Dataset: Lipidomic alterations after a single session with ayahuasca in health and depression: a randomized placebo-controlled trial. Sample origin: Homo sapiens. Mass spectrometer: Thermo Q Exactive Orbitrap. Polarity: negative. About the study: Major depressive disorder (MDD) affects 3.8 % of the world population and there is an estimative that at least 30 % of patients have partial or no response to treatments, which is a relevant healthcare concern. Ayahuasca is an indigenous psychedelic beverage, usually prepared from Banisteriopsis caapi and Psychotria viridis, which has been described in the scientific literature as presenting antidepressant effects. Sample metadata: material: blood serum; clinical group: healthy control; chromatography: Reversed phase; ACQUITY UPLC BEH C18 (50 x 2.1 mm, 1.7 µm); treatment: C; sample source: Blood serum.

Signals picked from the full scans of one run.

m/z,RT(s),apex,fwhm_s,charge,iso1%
374.9488,56,6.6e4,53,-,-
227.0924,56,5.8e4,11,-,-
418.9672,57,2.5e5,15,-,-
116.0799,57,7.3e4,7,-,-
265.1480,57,3.1e5,6,-,-
215.0328,57,2.2e5,4,-,-
534.8203,57,1.1e5,44,-,-
147.0134,57,7.1e4,29,-,-
144.0276,58,2.1e5,6,-,-
146.9598,58,1.3e5,18,-,-
195.0870,58,9.0e4,6,-,-
350.1255,58,7.9e4,4,-,-
387.2025,58,7.8e4,32,-,-
141.0260,59,1.1e5,40,-,-
333.1555,59,8.7e4,13,-,-
345.1555,59,7.2e4,42,-,-
184.0978,59,6.7e4,7,-,-
240.0592,59,6.0e4,7,-,-
231.9434,59,6.0e4,9,-,-
666.0599,60,1.8e5,5,1,44
217.0482,60,1.7e5,6,-,-
298.1564,60,6.8e4,13,-,-
261.1343,60,6.6e4,30,-,-
181.0718,60,2.0e5,5,-,-
467.3124,60,1.5e5,14,-,-
373.0104,60,1.1e5,29,-,-
142.9097,60,8.6e4,49,-,-
216.0087,60,5.9e4,28,-,-
244.0672,60,5.9e4,4,-,-
327.0005,61,7.9e4,49,-,-
137.0608,61,6.9e4,7,-,-
433.2074,61,5.8e4,10,-,-
438.1766,62,1.2e5,4,-,-
309.1739,62,9.1e4,3,-,-
463.0122,62,8.1e4,35,-,-
136.0165,62,7.6e4,24,-,-
141.0618,63,2.3e5,12,-,-
411.1578,63,1.7e5,4,-,-
297.1343,63,1.9e5,7,-,-
487.3060,63,1.3e5,5,-,-
389.1818,63,8.0e4,8,-,-
175.9541,63,8.0e4,25,-,-
329.9585,63,6.0e4,10,-,-
514.3246,64,2.0e5,5,1,34
144.0276,64,1.6e5,6,-,-
357.1554,64,1.6e5,6,-,-
123.0564,64,6.8e4,107,-,-
122.0248,64,6.2e4,21,-,-
393.1713,65,1.1e5,13,-,-
396.1462,65,9.5e4,12,-,-
475.8534,65,7.8e4,55,-,-
257.1760,65,7.3e4,34,-,-
516.8093,65,6.1e4,13,-,-
146.9720,66,1.4e5,71,-,-
453.1688,66,1.1e5,4,-,-
353.2003,66,8.5e4,4,-,-
337.9650,66,7.9e4,24,-,-
470.8274,66,6.2e4,7,-,-
139.0231,66,1.0e5,10,-,-
203.0825,66,8.1e4,6,-,-
276.9683,66,6.4e4,25,-,-
431.2286,66,6.2e4,12,-,-
125.9001,67,1.4e5,7,-,-
116.9286,67,6.3e4,10,-,-
130.0873,68,9.1e4,10,-,-
176.9495,68,6.7e4,4,-,-
419.2290,68,6.2e4,12,-,-
476.8512,68,5.8e4,10,-,-
519.2231,69,2.3e5,4,-,-
140.9710,69,1.6e5,8,-,-
125.9001,69,1.2e5,7,-,-
164.0716,69,8.5e4,7,-,-
113.0245,69,7.4e4,22,-,-
251.1482,69,7.2e4,36,-,-
361.1868,69,6.8e4,29,-,-
337.2360,70,5.8e4,4,-,-
474.9080,71,8.8e4,24,-,-
155.1077,71,7.5e4,140,-,-
140.9724,71,2.0e5,19,-,-
407.1871,72,8.9e4,13,-,-
381.0327,72,5.7e4,16,-,-
410.1618,73,1.1e5,10,-,-
172.9506,73,8.2e4,9,-,-
184.0979,73,6.9e4,13,-,-
372.8860,73,6.2e4,11,-,-
376.8911,74,1.4e5,12,-,-
141.0628,74,1.4e5,4,-,-
508.8128,74,7.5e4,10,-,-
130.9922,74,6.3e4,19,-,-
255.1238,75,6.1e4,48,-,-
387.2024,75,6.1e4,15,-,-
141.0610,76,1.9e5,6,-,-
145.0619,76,7.3e4,12,-,-
125.9002,77,1.1e5,9,-,-
136.9360,77,7.7e4,45,-,-
168.9994,77,6.3e4,20,-,-
257.2396,77,5.8e4,7,-,-
141.0112,78,3.6e5,10,-,-
144.0276,78,1.8e5,7,-,-
294.1792,78,5.9e4,7,-,-
274.8794,79,6.3e4,13,-,-
736.1381,80,1.0e5,5,-,-
146.9599,81,1.3e5,17,-,-
172.9503,81,9.4e4,33,-,-
298.2468,82,6.3e4,10,-,-
122.0248,82,5.8e4,21,-,-
141.0625,83,1.7e5,15,-,-
125.8999,83,9.2e4,10,-,-
389.1818,83,6.2e4,35,-,-
172.1062,83,6.0e4,5,-,-
408.8791,83,1.1e5,16,-,-
494.9076,83,7.3e4,16,-,-
195.0857,83,6.7e4,5,-,-
227.0923,83,6.3e4,12,-,-
270.9351,84,2.1e5,12,-,-
330.9016,84,1.9e5,12,-,-
434.8864,84,8.5e4,13,-,-
215.1652,84,6.5e4,63,-,-
285.2072,84,6.3e4,9,-,-
331.1763,84,5.9e4,16,-,-
320.9970,85,2.8e5,18,-,-
238.9940,85,2.2e5,17,-,-
537.3467,85,1.4e5,6,-,-
352.9381,85,1.3e5,13,-,-
162.9398,85,1.1e5,12,-,-
172.9656,85,9.7e4,30,-,-
374.9199,85,9.3e4,10,-,-
412.9048,85,1.9e5,21,-,-
430.8609,85,1.5e5,12,-,-
142.9751,85,1.2e5,31,-,-
450.8354,85,6.9e4,11,-,-
341.1960,85,6.7e4,8,-,-
183.0047,86,7.3e4,40,-,-
361.1868,86,6.1e4,24,-,-
144.0277,87,1.7e5,16,-,-
357.1918,88,7.3e4,118,-,-
352.9288,88,6.8e4,21,-,-
197.1183,88,6.3e4,35,-,-
141.0114,88,3.6e5,16,-,-
470.2793,88,6.1e4,4,-,-
381.0327,90,5.9e4,4,-,-
139.0765,90,5.8e4,10,-,-
283.1914,91,7.1e4,31,-,-
431.2285,91,6.6e4,16,-,-
376.9438,91,6.4e4,24,-,-
343.1762,91,6.4e4,36,-,-
147.0143,91,5.8e4,7,-,-
431.1836,92,2.2e5,5,-,-
499.1714,92,2.1e5,5,-,-
442.2653,92,6.2e4,43,-,-
168.0233,92,5.8e4,13,-,-
213.1134,92,5.8e4,13,-,-
355.1675,93,7.5e4,4,-,-
172.1061,93,6.0e4,23,-,-
125.9000,94,9.1e4,10,-,-
394.9026,94,6.6e4,38,-,-
374.9487,94,6.9e4,41,-,-
140.9718,96,1.7e5,18,-,-
131.0614,96,7.3e4,50,-,-
131.0350,96,6.1e4,19,-,-
141.0113,97,3.4e5,22,-,-
146.9182,97,6.7e4,37,-,-
116.0798,97,6.2e4,42,-,-
215.1652,97,6.2e4,22,-,-
378.0583,97,6.1e4,33,-,-
147.9702,98,6.6e4,63,-,-
144.0277,99,1.3e5,9,-,-
406.9360,99,6.3e4,27,-,-
470.8282,100,6.9e4,32,-,-
448.8464,100,6.9e4,13,-,-
146.9598,100,1.3e5,18,-,-
173.0455,102,6.8e4,38,-,-
357.9746,103,6.4e4,21,-,-
153.0386,103,5.8e4,13,-,-
287.0446,105,5.8e4,28,-,-
469.8855,106,1.4e5,18,-,-
392.8509,106,5.8e4,19,-,-
172.9501,106,8.5e4,11,-,-
387.2025,106,7.5e4,79,-,-
148.9701,107,2.7e5,282,-,-
172.9656,107,9.2e4,15,-,-
130.9922,107,9.2e4,22,-,-
336.8938,107,7.8e4,9,-,-
345.1554,107,7.0e4,65,-,-
117.0194,107,6.8e4,13,-,-
412.8740,107,6.1e4,11,-,-
146.9186,107,5.9e4,9,-,-
546.2593,108,1.2e5,27,-,-
236.9530,109,1.1e5,33,-,-
365.8887,109,8.4e4,26,-,-
436.8581,109,7.4e4,31,-,-
347.8782,109,6.2e4,16,-,-
239.0956,109,5.8e4,10,-,-
467.3128,110,1.5e5,16,-,-
235.9209,110,6.1e4,30,-,-
127.8973,110,5.9e4,22,-,-
442.8666,111,7.7e4,20,-,-
229.1444,111,7.2e4,101,-,-
144.0277,113,1.9e5,7,-,-
416.8840,113,7.2e4,12,-,-
